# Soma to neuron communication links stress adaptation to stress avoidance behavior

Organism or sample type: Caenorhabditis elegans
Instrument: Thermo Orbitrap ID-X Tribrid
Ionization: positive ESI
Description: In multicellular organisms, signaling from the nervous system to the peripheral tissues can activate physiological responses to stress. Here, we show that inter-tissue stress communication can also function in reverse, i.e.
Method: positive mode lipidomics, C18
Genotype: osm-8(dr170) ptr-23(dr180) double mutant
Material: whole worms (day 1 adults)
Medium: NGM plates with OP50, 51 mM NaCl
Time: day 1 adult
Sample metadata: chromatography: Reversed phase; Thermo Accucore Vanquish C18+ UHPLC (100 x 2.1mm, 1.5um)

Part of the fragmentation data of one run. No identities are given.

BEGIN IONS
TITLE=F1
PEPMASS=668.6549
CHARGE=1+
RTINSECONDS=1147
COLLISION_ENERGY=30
88.112 17
201.831 10
252.270 16
270.278 32
650.646 100
651.644 10
END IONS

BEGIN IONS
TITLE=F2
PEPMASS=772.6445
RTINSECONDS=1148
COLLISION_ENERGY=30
86.999 29
135.118 31
184.073 100
505.426 67
529.421 29
617.526 31
END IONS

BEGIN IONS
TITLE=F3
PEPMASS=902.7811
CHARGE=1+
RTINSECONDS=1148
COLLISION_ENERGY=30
95.086 47
104.919 46
109.101 48
150.035 52
156.863 42
175.814 43
184.074 60
337.290 46
428.710 47
573.989 58
587.505 100
END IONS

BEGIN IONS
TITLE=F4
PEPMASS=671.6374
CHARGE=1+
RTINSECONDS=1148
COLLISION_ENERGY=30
217.915 90
217.955 91
242.214 92
288.190 94
413.362 100
END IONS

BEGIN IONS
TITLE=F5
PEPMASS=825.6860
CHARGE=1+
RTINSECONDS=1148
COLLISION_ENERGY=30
88.753 58
153.741 60
184.074 100
266.568 59
436.605 53
798.079 58
END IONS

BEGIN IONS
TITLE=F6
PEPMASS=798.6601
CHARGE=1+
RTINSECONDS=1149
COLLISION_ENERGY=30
106.932 36
161.134 40
184.073 100
505.401 37
END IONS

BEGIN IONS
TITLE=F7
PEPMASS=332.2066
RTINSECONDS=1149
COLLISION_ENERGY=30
65.902 44
88.112 100
113.060 61
160.198 43
313.135 42
END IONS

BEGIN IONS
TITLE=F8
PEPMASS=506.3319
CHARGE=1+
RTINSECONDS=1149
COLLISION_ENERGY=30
88.112 100
102.127 19
109.230 15
247.609 14
252.495 15
END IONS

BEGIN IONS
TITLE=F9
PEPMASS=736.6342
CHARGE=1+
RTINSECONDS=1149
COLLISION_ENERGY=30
88.112 100
98.507 9
100.781 10
107.832 8
111.660 9
118.147 10
148.295 10
313.377 11
END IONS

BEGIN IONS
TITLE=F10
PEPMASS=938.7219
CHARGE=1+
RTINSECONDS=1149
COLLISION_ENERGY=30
119.086 53
131.085 76
161.132 51
184.074 100
496.501 48
543.663 54
866.588 51
END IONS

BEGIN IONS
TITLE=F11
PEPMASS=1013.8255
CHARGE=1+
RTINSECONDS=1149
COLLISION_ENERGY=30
212.638 88
337.408 89
412.506 100
915.642 99
END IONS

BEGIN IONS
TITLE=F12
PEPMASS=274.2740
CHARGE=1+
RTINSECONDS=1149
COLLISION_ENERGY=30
57.778 13
78.904 15
94.704 16
95.674 14
157.227 13
274.275 100
END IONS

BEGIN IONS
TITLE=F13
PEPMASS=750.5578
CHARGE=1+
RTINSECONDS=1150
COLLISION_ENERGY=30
81.070 3
88.112 100
325.037 3
427.603 3
END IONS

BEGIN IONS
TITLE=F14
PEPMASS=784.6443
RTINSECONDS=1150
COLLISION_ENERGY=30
156.008 44
184.073 75
200.092 42
224.032 41
409.709 45
446.214 45
527.415 48
702.636 100
END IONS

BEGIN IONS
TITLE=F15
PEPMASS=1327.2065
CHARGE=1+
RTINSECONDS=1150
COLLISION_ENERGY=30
371.802 13
702.634 100
703.642 27
817.963 16
END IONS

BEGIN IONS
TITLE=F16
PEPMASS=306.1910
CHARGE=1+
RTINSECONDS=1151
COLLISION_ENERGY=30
90.612 75
97.064 80
123.611 100
151.299 79
182.912 77
228.877 84
233.400 77
END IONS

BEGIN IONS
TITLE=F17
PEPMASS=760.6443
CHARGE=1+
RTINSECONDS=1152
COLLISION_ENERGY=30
81.070 75
95.086 48
109.101 75
121.102 74
173.040 40
184.074 68
503.415 46
504.415 81
532.444 100
END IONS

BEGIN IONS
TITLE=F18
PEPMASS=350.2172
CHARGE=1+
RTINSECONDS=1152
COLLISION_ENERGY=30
54.047 90
54.798 83
63.554 72
111.353 83
132.292 100
201.508 82
END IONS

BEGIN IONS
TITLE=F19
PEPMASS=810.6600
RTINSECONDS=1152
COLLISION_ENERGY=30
135.117 100
184.074 85
297.242 94
535.321 48
551.467 45
667.258 48
END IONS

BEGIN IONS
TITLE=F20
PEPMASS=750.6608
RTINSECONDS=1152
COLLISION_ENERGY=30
88.112 100
250.167 3
362.978 3
END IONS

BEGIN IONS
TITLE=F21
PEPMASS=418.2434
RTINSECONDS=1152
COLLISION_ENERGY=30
55.198 18
58.341 19
74.096 26
75.326 18
88.112 100
102.214 19
129.846 19
132.368 17
166.779 17
END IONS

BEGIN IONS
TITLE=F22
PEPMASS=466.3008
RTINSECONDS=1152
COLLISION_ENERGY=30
55.208 45
88.112 100
103.262 41
117.118 41
178.573 48
447.482 45
END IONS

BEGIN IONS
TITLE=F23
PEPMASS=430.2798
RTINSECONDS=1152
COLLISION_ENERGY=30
74.754 20
76.888 21
88.112 100
95.221 23
102.128 54
104.536 21
END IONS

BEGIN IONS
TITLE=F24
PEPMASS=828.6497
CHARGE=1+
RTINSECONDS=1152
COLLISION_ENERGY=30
178.735 49
184.074 100
229.682 51
263.065 52
666.457 55
END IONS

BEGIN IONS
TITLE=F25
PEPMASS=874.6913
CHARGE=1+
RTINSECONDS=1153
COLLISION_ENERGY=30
93.070 53
95.086 96
105.070 36
109.101 51
117.070 56
119.086 83
121.101 65
123.117 31
129.070 36
131.085 56
133.101 62
135.117 45
137.017 34
143.087 39
145.102 60
159.116 50
161.133 40
184.073 34
185.133 35
201.163 38
271.227 51
285.223 32
297.242 36
299.258 33
381.289 31
555.441 100
561.486 61
756.052 35
END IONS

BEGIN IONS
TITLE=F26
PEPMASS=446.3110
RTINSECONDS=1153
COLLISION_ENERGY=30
62.145 15
66.398 16
88.112 100
102.128 26
115.597 16
123.080 16
136.268 16
END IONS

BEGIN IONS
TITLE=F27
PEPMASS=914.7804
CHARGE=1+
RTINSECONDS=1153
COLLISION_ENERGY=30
175.149 53
287.242 52
311.273 57
575.501 100
END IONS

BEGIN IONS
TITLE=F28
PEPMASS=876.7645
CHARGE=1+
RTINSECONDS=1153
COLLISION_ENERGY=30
95.085 57
109.101 65
121.101 65
184.073 73
274.345 60
555.607 59
573.489 100
END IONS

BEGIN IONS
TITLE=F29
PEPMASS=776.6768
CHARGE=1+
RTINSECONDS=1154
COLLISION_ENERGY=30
83.810 47
89.060 83
184.073 100
END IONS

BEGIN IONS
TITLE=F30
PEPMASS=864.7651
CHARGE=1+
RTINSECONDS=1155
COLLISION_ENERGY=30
95.086 74
154.318 64
167.611 59
183.584 59
315.313 62
549.488 100
END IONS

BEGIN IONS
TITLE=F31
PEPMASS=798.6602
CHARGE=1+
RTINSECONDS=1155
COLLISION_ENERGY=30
95.086 87
121.102 61
133.101 71
161.133 71
167.836 47
184.072 54
325.275 63
338.088 51
404.403 52
479.409 100
533.454 60
END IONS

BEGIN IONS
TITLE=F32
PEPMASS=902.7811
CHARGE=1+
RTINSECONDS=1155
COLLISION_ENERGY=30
130.106 80
184.074 94
300.913 75
589.524 96
676.267 100
END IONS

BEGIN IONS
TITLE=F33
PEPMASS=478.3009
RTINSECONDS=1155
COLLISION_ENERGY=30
88.112 100
END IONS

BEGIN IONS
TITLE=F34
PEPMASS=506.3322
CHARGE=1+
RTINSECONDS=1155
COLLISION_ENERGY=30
71.829 17
79.601 15
87.971 16
88.112 100
97.065 20
117.453 14
END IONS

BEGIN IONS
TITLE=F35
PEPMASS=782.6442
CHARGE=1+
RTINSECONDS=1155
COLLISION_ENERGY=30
100.031 78
269.971 88
343.063 100
631.253 83
END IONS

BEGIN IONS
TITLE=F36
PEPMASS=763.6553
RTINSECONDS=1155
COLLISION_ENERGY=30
102.127 100
184.075 15
452.685 14
552.201 13
END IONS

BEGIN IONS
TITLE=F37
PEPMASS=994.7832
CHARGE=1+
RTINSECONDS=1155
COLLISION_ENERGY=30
219.854 9
310.311 52
327.294 14
587.502 100
588.502 15
END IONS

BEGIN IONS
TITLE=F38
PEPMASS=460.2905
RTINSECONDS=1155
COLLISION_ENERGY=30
88.112 87
102.127 35
119.086 72
159.065 100
383.317 41
END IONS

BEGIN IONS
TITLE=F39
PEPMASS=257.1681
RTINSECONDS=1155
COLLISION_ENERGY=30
64.038 18
70.053 15
213.887 16
257.169 100
END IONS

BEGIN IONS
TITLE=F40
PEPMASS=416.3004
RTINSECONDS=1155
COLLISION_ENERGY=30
88.112 100
102.128 32
412.679 19
END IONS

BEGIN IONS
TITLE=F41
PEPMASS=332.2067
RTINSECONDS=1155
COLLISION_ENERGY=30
58.719 38
65.341 39
70.779 39
88.112 100
119.956 44
130.216 40
132.182 43
206.672 48
244.480 37
END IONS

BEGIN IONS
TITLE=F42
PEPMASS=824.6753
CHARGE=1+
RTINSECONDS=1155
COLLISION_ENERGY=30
93.070 61
95.085 65
113.071 46
121.101 85
133.102 53
184.073 100
454.280 57
505.428 70
563.503 51
END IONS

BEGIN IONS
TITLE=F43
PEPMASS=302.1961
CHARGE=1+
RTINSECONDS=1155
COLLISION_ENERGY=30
51.631 80
87.051 96
93.740 91
247.782 100
END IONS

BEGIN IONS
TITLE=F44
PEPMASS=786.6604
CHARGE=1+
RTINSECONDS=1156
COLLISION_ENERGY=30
93.070 29
95.085 67
109.102 56
119.085 34
121.102 51
123.118 29
135.117 29
184.074 100
407.792 27
493.426 67
652.908 29
END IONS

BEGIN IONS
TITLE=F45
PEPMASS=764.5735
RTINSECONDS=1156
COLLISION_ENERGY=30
102.128 100
154.193 4
318.122 4
353.432 5
END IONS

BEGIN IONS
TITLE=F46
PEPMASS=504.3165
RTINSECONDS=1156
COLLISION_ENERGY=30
80.211 17
88.112 100
89.733 18
110.516 17
182.656 17
219.379 17
362.091 17
END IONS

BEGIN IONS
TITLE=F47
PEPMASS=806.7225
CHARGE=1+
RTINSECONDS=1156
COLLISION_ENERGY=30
88.112 32
102.128 100
184.073 53
END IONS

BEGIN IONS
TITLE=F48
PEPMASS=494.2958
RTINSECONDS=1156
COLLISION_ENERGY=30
74.096 39
88.112 84
102.128 100
103.131 34
117.983 36
160.177 42
360.239 35
387.002 49
END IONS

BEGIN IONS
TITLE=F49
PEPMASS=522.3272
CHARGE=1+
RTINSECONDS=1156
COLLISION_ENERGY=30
72.001 28
88.112 100
102.127 45
228.854 30
END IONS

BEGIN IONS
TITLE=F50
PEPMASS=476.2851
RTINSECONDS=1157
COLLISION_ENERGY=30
74.096 28
75.513 22
79.327 21
86.486 23
88.112 100
101.606 24
102.127 42
END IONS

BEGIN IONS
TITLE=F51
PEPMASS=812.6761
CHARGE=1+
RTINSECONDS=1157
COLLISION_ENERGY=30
88.111 43
93.070 55
95.085 54
109.101 86
121.101 63
184.073 79
197.081 72
204.052 45
290.077 64
293.830 48
419.342 45
519.436 57
569.464 100
END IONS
